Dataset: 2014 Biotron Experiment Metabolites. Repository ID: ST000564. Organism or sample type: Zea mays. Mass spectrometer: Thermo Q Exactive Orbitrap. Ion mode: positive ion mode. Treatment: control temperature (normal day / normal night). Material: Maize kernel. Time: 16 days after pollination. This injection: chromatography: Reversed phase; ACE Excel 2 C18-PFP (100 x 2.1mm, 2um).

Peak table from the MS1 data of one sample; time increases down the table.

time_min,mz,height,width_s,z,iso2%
2.16,129.0550,2.2e5,19,-,-
2.16,114.0303,1.1e5,20,-,-
2.17,81.5213,1.4e5,10,-,-
2.17,137.0462,1.0e5,8,-,-
2.25,102.0345,5.8e5,2,-,-
2.25,70.0133,3.0e5,21,-,-
2.25,93.0160,1.6e5,7,-,-
2.25,104.5239,1.2e5,1,-,-
2.25,102.0213,1.1e5,4,-,-
2.28,97.0083,1.5e5,77,-,-
2.29,100.9996,4.1e5,22,-,-
2.29,256.9084,1.2e5,15,-,-
2.30,152.9474,1.3e5,16,-,-
2.31,81.5212,1.8e5,11,-,-
2.31,87.1005,1.1e5,7,-,-
2.32,176.0377,1.5e5,9,-,-
2.34,154.0840,2.5e5,8,-,-
2.34,157.0470,9.3e4,5,-,-
2.37,175.0077,5.3e5,5,2,-
2.37,112.0511,9.0e4,49,-,-
2.38,171.0628,1.9e5,7,-,-
2.38,349.0083,1.5e5,6,-,-
2.39,118.0201,1.6e5,8,-,-
2.40,244.0131,1.3e5,9,-,-
2.40,220.9969,9.2e5,8,1,-
2.40,156.9808,3.5e5,9,-,-
2.40,207.9665,2.5e5,9,-,-
2.40,205.0685,1.9e5,13,-,-
2.40,208.9744,1.7e5,7,-,-
2.40,184.0130,1.3e5,5,-,-
2.40,231.9906,1.3e5,7,-,-
2.40,205.0192,1.0e5,9,-,-
2.41,290.9796,4.5e5,6,1,-
2.41,259.0297,1.0e5,6,-,-
2.41,297.0400,9.9e4,6,-,-
2.41,303.0065,9.3e4,7,-,-
2.41,372.9849,9.1e4,6,-,-
2.41,119.0343,1.5e6,7,1,-
2.41,129.0262,9.2e5,9,-,-
2.41,209.0037,2.2e5,10,-,-
